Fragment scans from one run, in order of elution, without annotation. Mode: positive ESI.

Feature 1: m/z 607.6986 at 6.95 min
607.6987  100 | 604.4484  37 | 283.2598  25 | 89.0599  22 | 309.2805  18 | 177.1136  15 | 284.2639  15 | 605.6958  13 | 189.0494  13 | 351.2453  11

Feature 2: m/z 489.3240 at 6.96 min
489.3210  100 | 133.0871  14 | 89.0562  8 | 309.2844  7 | 487.3744  7 | 153.0961  6 | 487.3196  6 | 237.1691  6 | 338.6908  6 | 209.1757  5

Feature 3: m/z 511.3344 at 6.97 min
511.3345  100 | 89.0585  22 | 509.3205  13 | 133.0895  5 | 151.0949  5 | 482.3191  4 | 509.7944  4 | 503.2865  3 | 508.8152  3 | 131.1194  3

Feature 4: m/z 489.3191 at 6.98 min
489.3223  100 | 487.3576  8 | 487.3258  8 | 83.0826  5 | 307.1010  5 | 107.0715  4 | 459.2622  4 | 462.0198  4 | 183.2029  4 | 486.8177  4

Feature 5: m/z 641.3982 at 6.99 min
641.3972  100 | 309.2763  29 | 133.0862  17 | 638.3883  8 | 89.0607  6 | 177.1073  5 | 310.2884  5 | 639.4354  4 | 308.2254  3 | 566.7878  3

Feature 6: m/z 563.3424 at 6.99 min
563.3444  100 | 133.0833  23 | 560.4240  18 | 309.2756  12 | 560.8389  12 | 284.2658  12 | 560.3700  12 | 561.3387  11 | 561.3836  9 | 188.1079  9

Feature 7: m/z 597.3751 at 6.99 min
597.3688  100 | 309.2774  25 | 310.2863  8 | 594.3649  7 | 595.3395  6 | 177.1156  6 | 258.1545  4 | 283.2684  4 | 133.0859  4 | 437.3441  3

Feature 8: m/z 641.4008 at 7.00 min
641.3970  100 | 309.2803  13 | 638.3914  9 | 630.3990  6 | 639.4841  6 | 87.0394  5 | 638.9210  5 | 107.0710  4 | 277.0981  4 | 451.3132  4

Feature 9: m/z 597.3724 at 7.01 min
597.3681  100 | 309.2805  32 | 581.3265  7 | 177.1111  6 | 99.1192  6 | 155.1405  5 | 594.3687  5 | 221.1371  5 | 283.2686  4 | 594.9120  4

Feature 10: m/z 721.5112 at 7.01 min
721.5081  100 | 283.2628  3 | 719.4697  2 | 673.4436  2 | 184.0698  1 | 314.1831  1 | 717.9691  1 | 719.4124  1 | 265.1660  1 | 245.0377  1

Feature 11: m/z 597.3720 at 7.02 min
597.3726  100 | 309.2787  20 | 89.0580  8 | 177.1118  6 | 594.8628  5 | 595.3575  4 | 447.2141  4 | 310.2860  3 | 111.1180  3 | 588.3596  3

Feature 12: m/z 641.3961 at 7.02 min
641.3975  100 | 309.2777  16 | 133.0851  6 | 638.9778  5 | 606.3926  5 | 562.3279  4 | 638.2052  4 | 134.0998  4 | 310.2888  4 | 638.8830  3

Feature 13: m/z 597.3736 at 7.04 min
597.3730  100 | 309.2819  13 | 594.3647  10 | 595.3974  5 | 89.0579  5 | 310.2850  4 | 177.1110  4 | 586.3802  4 | 569.3733  4 | 397.3432  3

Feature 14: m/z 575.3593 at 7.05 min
575.3588  100 | 309.2818  17 | 89.0608  11 | 573.3948  10 | 310.2837  8 | 133.0866  6 | 233.0678  5 | 550.3427  4 | 572.3430  4 | 215.1432  4

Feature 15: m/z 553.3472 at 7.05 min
553.3462  100 | 309.2779  34 | 310.2842  18 | 550.3340  13 | 177.1115  9 | 251.1490  9 | 89.0590  7 | 221.1425  7 | 371.2232  7 | 550.8347  6

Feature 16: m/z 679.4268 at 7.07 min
677.4805  100 | 679.4266  35 | 283.2591  8 | 676.4374  5

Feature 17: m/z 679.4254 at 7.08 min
677.4839  100 | 679.4261  58 | 283.2655  11 | 89.0593  6

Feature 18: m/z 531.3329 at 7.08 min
531.3332  100 | 309.2819  34 | 529.3943  14 | 310.2795  9 | 330.7378  8 | 85.0988  8 | 528.3229  7 | 529.3424  6 | 283.1768  6 | 259.1239  6

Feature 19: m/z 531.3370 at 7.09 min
531.3322  100 | 133.0851  19 | 309.2817  16 | 89.0552  7 | 199.1300  6 | 390.7735  6 | 529.3565  6 | 310.2877  5 | 439.3559  5 | 130.1031  5

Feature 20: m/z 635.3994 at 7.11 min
633.4559  100 | 635.3975  58 | 309.2790  9 | 283.2632  9 | 133.0851  4 | 632.9123  4

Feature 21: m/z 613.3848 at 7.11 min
613.3858  100 | 611.4117  22 | 283.2623  18 | 177.1144  14 | 284.2656  12 | 610.9156  9 | 610.3726  9 | 89.0579  8 | 577.8648  7 | 133.0849  7

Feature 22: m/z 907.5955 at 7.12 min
907.6001  100 | 903.6537  2 | 513.3333  2 | 904.6253  2 | 329.3198  2 | 283.2611  2 | 905.6138  2 | 127.0140  2 | 905.5157  2 | 110.0180  2

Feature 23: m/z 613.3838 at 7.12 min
613.3865  100 | 283.2657  27 | 611.4679  9 | 519.8221  7 | 611.4103  7 | 611.8641  5 | 160.1181  5 | 525.0352  5 | 123.1169  4 | 168.1079  4

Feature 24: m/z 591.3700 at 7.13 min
591.3719  100 | 589.4300  91 | 283.2594  14 | 89.0614  6 | 588.3552  5 | 588.9002  4 | 411.3555  4

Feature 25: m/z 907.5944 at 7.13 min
907.5970  100 | 215.1319  2 | 199.1396  2 | 903.6125  2 | 131.1063  2 | 905.5590  2 | 215.0877  2 | 625.3350  2 | 309.2789  2 | 187.1265  2

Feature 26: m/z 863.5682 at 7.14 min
863.5716  100 | 860.5110  3 | 597.3610  2 | 279.1897  2 | 764.2662  2 | 427.2480  2 | 861.5474  2 | 263.0768  2 | 316.1117  2 | 747.3393  2

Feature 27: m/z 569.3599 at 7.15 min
569.3571  100 | 567.3839  19 | 283.2604  16 | 558.3801  5 | 169.1904  5 | 548.6799  5 | 540.3569  4 | 540.8646  4 | 199.1193  4 | 507.3502  4

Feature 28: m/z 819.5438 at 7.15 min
819.5449  100 | 113.1349  3 | 817.5242  3 | 815.6445  3 | 602.3741  3 | 451.2741  3 | 817.8012  3 | 493.2609  2 | 295.1252  2 | 338.0606  2

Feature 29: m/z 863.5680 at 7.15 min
863.5691  100 | 861.5120  3 | 581.3046  3 | 775.5287  2 | 248.0157  2 | 86.1015  2 | 473.2895  2 | 191.1823  2 | 329.1087  2 | 495.3300  2

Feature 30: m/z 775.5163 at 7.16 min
775.5152  100 | 772.4620  6 | 771.9809  5 | 187.0565  4 | 309.2760  4 | 732.2626  3 | 773.5028  3 | 310.2900  3 | 499.8265  3 | 645.3235  3

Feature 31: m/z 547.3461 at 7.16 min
547.3440  100 | 545.4017  62 | 283.2644  16 | 204.1352  7 | 309.2747  7 | 268.1469  7 | 309.1929  7 | 465.9587  6 | 201.0089  6 | 310.2889  5

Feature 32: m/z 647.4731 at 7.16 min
647.4669  100 | 644.4462  6 | 644.0167  6 | 644.3794  5 | 147.0981  4 | 645.4323  4 | 459.3467  3 | 271.1282  3 | 214.8493  2 | 148.0036  2

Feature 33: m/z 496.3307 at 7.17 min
496.3290  100 | 89.0593  14 | 494.3192  6 | 231.0984  5 | 87.0627  4 | 309.2669  4 | 427.9748  4 | 490.3100  4 | 493.2661  4 | 161.1297  4

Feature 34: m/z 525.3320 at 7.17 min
525.3352  100 | 283.2613  11 | 177.1115  8 | 523.3565  7 | 153.0668  4 | 184.0742  4 | 522.3312  4 | 153.0951  4 | 284.2692  3 | 421.0039  3

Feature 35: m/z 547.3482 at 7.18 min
547.3502  100 | 545.4031  67 | 283.2602  34 | 293.1779  15 | 284.2687  14 | 240.1230  12 | 519.3466  11 | 528.8337  11 | 104.0788  10 | 539.6346  10

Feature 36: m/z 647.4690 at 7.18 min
647.4717  100 | 644.4446  15 | 644.0233  4 | 185.0752  4 | 644.3592  4 | 645.4448  4 | 89.0560  3 | 253.2602  3 | 573.5177  3 | 645.8918  2

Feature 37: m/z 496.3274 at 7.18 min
496.3294  100 | 133.0844  9 | 493.7712  8 | 443.3625  7 | 89.0589  6 | 352.9899  5 | 97.0570  5 | 494.2967  5 | 465.3238  5 | 283.2600  5

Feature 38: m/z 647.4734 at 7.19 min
647.4702  100 | 644.4446  13 | 645.4371  6 | 644.0020  6 | 177.1177  4 | 639.4437  3 | 283.2695  3 | 350.2622  3 | 595.3806  3 | 210.1232  2

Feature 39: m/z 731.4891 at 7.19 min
731.4892  100 | 561.7258  4 | 727.9474  4 | 199.1388  4 | 641.4153  3 | 653.3337  3 | 215.1351  3 | 618.6116  3 | 271.2600  2 | 277.0241  2

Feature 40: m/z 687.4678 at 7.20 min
687.4665  100 | 685.4435  15 | 684.4056  8 | 275.2559  6 | 320.1489  5 | 569.7964  5 | 684.4614  5 | 187.1083  5 | 241.2593  5 | 353.8937  5

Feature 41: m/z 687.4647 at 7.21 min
687.4640  100 | 684.9246  14 | 685.4406  11 | 528.4449  8 | 683.9391  6 | 309.2843  6 | 297.1453  5 | 311.2803  5 | 350.2122  5 | 684.4037  5

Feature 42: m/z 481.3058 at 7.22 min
481.3087  100 | 283.2555  13 | 133.0852  12 | 443.3578  9 | 425.3427  8 | 479.3417  8 | 478.2917  7 | 235.1662  6 | 177.1139  5 | 454.2130  5

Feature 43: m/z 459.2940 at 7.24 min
459.2927  100 | 457.3547  12 | 127.1491  11 | 283.2557  9 | 313.9661  8 | 191.1419  7 | 133.0883  7 | 145.0842  7 | 209.1022  6 | 117.0927  6

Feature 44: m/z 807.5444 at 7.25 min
807.5483  100 | 805.5736  5 | 309.2841  4 | 805.5102  3 | 804.9881  3 | 184.0744  3 | 805.0670  2 | 89.0511  2 | 803.5726  2 | 786.5797  2

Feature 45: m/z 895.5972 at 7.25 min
895.6009  100 | 893.0575  5 | 891.5755  4 | 475.0180  3 | 834.1536  3 | 894.0647  3 | 892.1978  3 | 829.0188  3 | 141.1248  2 | 837.1904  2

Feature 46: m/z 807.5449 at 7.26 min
807.5452  100 | 805.0251  2 | 804.4770  2 | 805.5081  2 | 803.5906  1 | 804.7121  1 | 310.2914  1 | 91.0517  1 | 177.1115  1 | 721.4799  1

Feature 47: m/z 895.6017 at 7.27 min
895.5944  100 | 893.5601  12 | 892.0600  7 | 215.1272  6 | 252.1410  4 | 819.2217  4 | 837.6252  4 | 473.2950  4 | 761.5417  4 | 186.0894  4

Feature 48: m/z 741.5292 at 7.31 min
283.2631  100 | 738.4773  28 | 738.9694  24 | 284.2698  23 | 133.0834  21 | 177.1102  17 | 739.4796  16 | 311.2960  12 | 738.5386  12 | 738.0079  9

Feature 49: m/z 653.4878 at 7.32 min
283.2649  100 | 284.2679  17 | 89.0597  16 | 650.4401  13 | 221.1385  9 | 177.1170  8 | 133.0846  7 | 650.9130  6 | 524.7860  6 | 271.2612  6

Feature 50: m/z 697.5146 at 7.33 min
283.2658  100 | 284.2693  22 | 695.4619  8 | 694.4394  8 | 187.1333  7 | 697.5071  7 | 311.2962  6 | 693.9453  5 | 694.9667  5 | 201.1184  4

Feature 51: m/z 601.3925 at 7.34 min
601.3942  100 | 599.4034  25 | 598.3815  20 | 598.8839  16 | 544.3831  12 | 135.0988  9 | 279.0672  9 | 571.8328  9 | 598.4860  8 | 309.2813  7

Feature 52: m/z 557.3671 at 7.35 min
557.3704  100 | 555.3623  19 | 319.1356  12 | 554.3782  11 | 538.6829  10 | 177.1081  9 | 555.8544  8 | 499.4117  7 | 554.4318  6 | 365.2955  6

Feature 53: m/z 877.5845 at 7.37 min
877.5895  100 | 133.0829  5 | 873.5580  4 | 875.5421  4 | 876.0458  4 | 123.0972  3 | 874.5688  3 | 784.0207  3 | 513.2048  3 | 326.2798  3

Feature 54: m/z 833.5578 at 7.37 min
833.5612  100 | 830.4861  3 | 704.6793  3 | 810.2471  3 | 90.0642  3 | 184.0688  3 | 829.5132  3 | 191.1441  2 | 425.2744  2 | 479.2083  2

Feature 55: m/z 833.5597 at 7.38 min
833.5601  100 | 831.5151  3 | 135.1049  3 | 464.4301  3 | 285.0239  2 | 378.3281  2 | 505.2851  2 | 551.3021  2 | 307.2689  2 | 309.2855  2

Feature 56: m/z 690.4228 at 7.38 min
690.4225  100 | 309.2784  15 | 688.4592  15 | 311.2945  9 | 686.9473  9 | 687.9355  9 | 177.1082  7 | 89.0633  6 | 215.1313  6 | 97.1001  5

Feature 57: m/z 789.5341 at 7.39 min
789.5358  100 | 604.5484  3 | 544.3599  2 | 309.2765  2 | 310.2893  2 | 175.1156  2 | 603.5377  2 | 664.4492  2 | 476.7217  2 | 786.4457  2

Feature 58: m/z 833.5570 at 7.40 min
833.5628  100 | 831.5153  4 | 816.9589  3 | 817.4188  3 | 256.0740  3 | 525.8530  3 | 283.3050  3 | 831.5974  3 | 243.1030  2 | 288.6920  2

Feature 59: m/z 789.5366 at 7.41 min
789.5319  100 | 603.5424  5 | 310.2870  2 | 604.5490  2 | 507.2732  2 | 668.4103  2 | 603.6017  2 | 628.0835  2 | 631.4112  2 | 764.9911  2

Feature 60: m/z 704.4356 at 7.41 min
701.4813  100 | 704.4305  85 | 702.4794  41 | 309.2820  14 | 644.0051  8 | 701.9533  8 | 676.4089  7 | 215.1210  5 | 701.4064  5 | 419.2377  5

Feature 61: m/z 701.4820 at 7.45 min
701.4792  100 | 215.1258  2 | 699.4024  2 | 698.4370  2 | 89.0623  2 | 309.2814  1 | 310.2907  1 | 419.2213  1 | 698.9277  1 | 540.1873  1

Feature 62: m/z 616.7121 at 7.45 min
616.7079  100 | 613.4268  26 | 311.2947  20 | 540.0045  16 | 614.4405  13 | 245.9347  10 | 246.9214  8 | 477.9915  7 | 287.9514  7 | 248.9159  7

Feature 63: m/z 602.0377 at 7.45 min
602.0337  100 | 311.2936  27 | 599.3882  11 | 312.2990  10 | 598.8963  10 | 599.9036  8 | 598.3999  6 | 343.7518  6 | 600.3840  6 | 309.2808  6

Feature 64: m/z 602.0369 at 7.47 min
602.0337  100 | 311.2916  16 | 598.8875  10 | 309.2803  9 | 210.1144  8 | 133.0859  7 | 599.3798  6 | 598.4000  6 | 599.4314  5 | 600.3843  5

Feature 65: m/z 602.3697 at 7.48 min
602.3712  100 | 311.2936  30 | 598.8768  18 | 599.3832  12 | 89.0584  10 | 600.3716  9 | 312.2980  8 | 215.1329  6 | 188.0999  6 | 599.8843  6

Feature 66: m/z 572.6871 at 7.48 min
569.4012  100 | 572.6820  86 | 570.4050  52 | 311.2959  20 | 133.0863  7 | 210.1149  5 | 569.8738  5

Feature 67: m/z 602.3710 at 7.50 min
602.3707  100 | 311.2953  23 | 598.8753  20 | 599.3899  17 | 188.1011  12 | 600.3792  12 | 210.1181  9 | 312.2975  9 | 309.2782  9 | 174.0677  5

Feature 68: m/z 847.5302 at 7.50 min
847.5411  100 | 311.2928  29 | 845.5566  23 | 845.0581  7 | 843.5140  5 | 205.1698  4 | 312.3053  4 | 203.1280  3 | 845.6312  3 | 187.1041  3

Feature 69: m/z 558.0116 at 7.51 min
558.0068  100 | 311.2987  32 | 554.8635  13 | 555.3682  12 | 133.0849  9 | 144.0784  8 | 155.0993  6 | 89.0576  6 | 312.3059  6 | 555.8580  6

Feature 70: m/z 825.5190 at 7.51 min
825.5170  100 | 311.2963  25 | 823.0341  8 | 823.5391  6 | 821.6044  6 | 265.1678  5 | 821.5506  5 | 822.5728  4 | 298.6817  4 | 792.5099  4

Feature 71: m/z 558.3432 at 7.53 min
558.3431  100 | 309.2781  11 | 555.8549  9 | 89.0560  7 | 166.0936  7 | 556.3435  6 | 395.2299  6 | 165.1612  6 | 311.2989  6 | 311.2703  5

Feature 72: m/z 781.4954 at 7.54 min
781.4925  100 | 311.2983  16 | 779.0114  6 | 177.1120  5 | 779.5050  5 | 312.3017  5 | 778.5601  4 | 777.5620  4 | 777.5271  3 | 778.4758  3

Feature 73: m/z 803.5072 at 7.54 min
803.5043  100 | 311.2945  27 | 801.5363  17 | 801.0344  16 | 133.0836  8 | 312.3014  3 | 800.9724  3 | 585.1479  3 | 221.1327  3 | 666.3776  3

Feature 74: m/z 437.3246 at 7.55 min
437.3257  100 | 193.0143  3 | 248.1766  3 | 117.9502  3 | 435.3059  3 | 191.1680  2 | 209.0757  2 | 179.1087  2 | 254.2066  2 | 303.2374  2

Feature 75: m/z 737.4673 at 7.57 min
737.4684  100 | 734.9843  8 | 311.2948  8 | 735.4780  6 | 133.0838  5 | 733.5012  4 | 312.3038  3 | 182.1300  2 | 734.5016  2 | 365.2599  2

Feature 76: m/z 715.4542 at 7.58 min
715.4542  100 | 311.3032  9 | 312.2979  8 | 713.4782  6 | 89.0590  4 | 133.0850  4 | 177.1075  4 | 712.9659  4 | 700.3994  3 | 712.4391  3

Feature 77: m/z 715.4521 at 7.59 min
715.4556  100 | 713.4748  13 | 311.2955  13 | 712.9751  9 | 312.3021  5 | 133.0887  3 | 713.4172  3 | 705.4596  3 | 89.0568  2 | 146.1022  2

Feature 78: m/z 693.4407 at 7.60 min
693.4421  100 | 311.2968  19 | 690.9641  10 | 312.2968  10 | 221.1383  6 | 691.4825  5 | 133.0875  5 | 690.4807  4 | 177.1105  3 | 677.4949  2

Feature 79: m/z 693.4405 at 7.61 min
693.4405  100 | 311.2930  12 | 690.9611  9 | 691.4667  7 | 312.2967  5 | 177.1127  4 | 690.4851  4 | 689.4876  3 | 283.2732  3 | 199.1244  3

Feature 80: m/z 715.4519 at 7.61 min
715.4504  100 | 311.2963  28 | 712.9690  12 | 312.2985  7 | 713.4650  6 | 309.2734  5 | 102.0646  4 | 265.1651  4 | 243.1503  4 | 309.1974  3

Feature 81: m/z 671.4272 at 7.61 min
671.4278  100 | 311.2955  28 | 312.2970  8 | 133.0860  8 | 668.9027  5 | 669.4348  4 | 660.4261  4 | 668.9524  4 | 669.4717  3 | 199.1269  3

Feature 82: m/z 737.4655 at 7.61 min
737.4665  100 | 311.2893  16 | 733.5033  15 | 734.9811  10 | 734.5112  7 | 735.5221  7 | 735.4585  5 | 312.2814  4 | 453.2859  4 | 733.4249  4

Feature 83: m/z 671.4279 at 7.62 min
671.4254  100 | 668.9445  9 | 311.2941  9 | 669.4430  9 | 660.4343  3 | 409.2849  2 | 221.1412  2 | 661.4378  2 | 87.0422  2 | 133.0860  2

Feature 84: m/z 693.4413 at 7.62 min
693.4407  100 | 311.3009  20 | 690.4830  11 | 312.2985  7 | 690.9615  6 | 691.4730  5 | 133.0832  4 | 691.4280  4 | 195.1056  4 | 155.0965  4

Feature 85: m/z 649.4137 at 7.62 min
649.4120  100 | 311.2929  13 | 646.4050  7 | 312.2957  7 | 645.8923  5 | 133.0842  5 | 646.4501  4 | 646.9428  4 | 636.6963  3 | 613.4151  2

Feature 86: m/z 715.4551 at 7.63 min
715.4543  100 | 311.2967  11 | 712.9805  10 | 713.4600  5 | 312.2872  4 | 711.9434  4 | 321.2325  3 | 365.2480  3 | 359.2159  2 | 298.2816  2

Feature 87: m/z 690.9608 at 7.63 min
311.2946  100 | 688.4928  28 | 177.1072  23 | 215.0401  14 | 687.9436  14 | 688.7250  13 | 545.3740  13 | 89.0571  11 | 310.2520  11 | 646.0004  11

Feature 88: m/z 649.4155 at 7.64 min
649.4137  100 | 311.2936  22 | 646.9395  9 | 647.4404  6 | 646.4604  5 | 312.2984  5 | 646.3930  4 | 638.4247  3 | 647.3949  3 | 646.5038  3

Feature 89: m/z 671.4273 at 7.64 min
671.4283  100 | 311.2963  12 | 668.9474  4 | 312.2952  3 | 668.4305  2 | 175.1003  2 | 638.4237  2 | 660.4518  2 | 667.9429  2 | 669.4317  2

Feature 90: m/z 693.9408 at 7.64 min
693.9424  100 | 691.4869  17 | 690.4814  11 | 311.3019  10 | 690.9413  7 | 133.0905  5 | 181.0813  5 | 91.0557  4 | 312.2960  4 | 125.0929  4

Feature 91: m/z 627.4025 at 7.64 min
627.3984  100 | 624.0359  23 | 311.2946  15 | 625.3914  5 | 624.3901  5 | 624.8877  4 | 542.0163  4 | 565.3945  3 | 229.9557  3 | 460.3183  3

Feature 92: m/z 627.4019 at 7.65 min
627.4017  100 | 624.0370  15 | 311.2937  9 | 625.4266  5 | 624.9161  4 | 177.1143  4 | 624.3953  3 | 312.3025  3 | 124.0851  2 | 199.9871  2

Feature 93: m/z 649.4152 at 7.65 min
649.4133  100 | 311.2954  15 | 646.4523  5 | 646.9247  5 | 647.4023  3 | 312.2987  3 | 647.4926  3 | 551.2901  2 | 184.0720  2 | 473.3078  2

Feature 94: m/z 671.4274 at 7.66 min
671.4264  100 | 311.2960  17 | 312.3005  5 | 221.1431  3 | 645.8824  3 | 203.0592  3 | 605.3831  3 | 667.9158  3 | 297.2834  3 | 669.3652  3

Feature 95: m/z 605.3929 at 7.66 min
605.3879  100 | 311.2934  18 | 603.4313  9 | 602.4259  6 | 602.3831  4 | 177.1119  4 | 603.7059  4 | 215.1350  3 | 430.2598  3 | 313.3038  3

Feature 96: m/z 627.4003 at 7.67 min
627.4026  100 | 311.2946  13 | 624.0295  13 | 624.9153  7 | 623.8875  4 | 624.3897  4 | 625.0426  3 | 133.0852  3 | 177.1104  3 | 557.0969  2

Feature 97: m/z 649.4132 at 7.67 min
649.4128  100 | 646.4578  11 | 311.2910  10 | 312.2979  5 | 647.4651  4 | 135.0142  4 | 188.1095  3 | 634.7532  3 | 645.4491  3 | 221.1372  3

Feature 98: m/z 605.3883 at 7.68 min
605.3889  100 | 311.2902  10 | 133.0836  2 | 135.1179  2 | 312.2950  2 | 260.9817  2 | 602.2313  2 | 299.8740  2 | 602.4367  2 | 309.2692  2

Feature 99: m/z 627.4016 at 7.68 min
627.4016  100 | 624.0329  23 | 311.2923  16 | 133.0805  5 | 287.9520  4 | 409.2908  4 | 217.1043  4 | 533.8292  3 | 312.2918  3 | 624.9238  3

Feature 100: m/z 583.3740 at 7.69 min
583.3739  100 | 311.2950  9 | 312.2994  5 | 581.4028  3 | 133.0825  3 | 580.8989  3 | 580.3727  2 | 175.0960  2 | 333.1698  2 | 221.1449  2
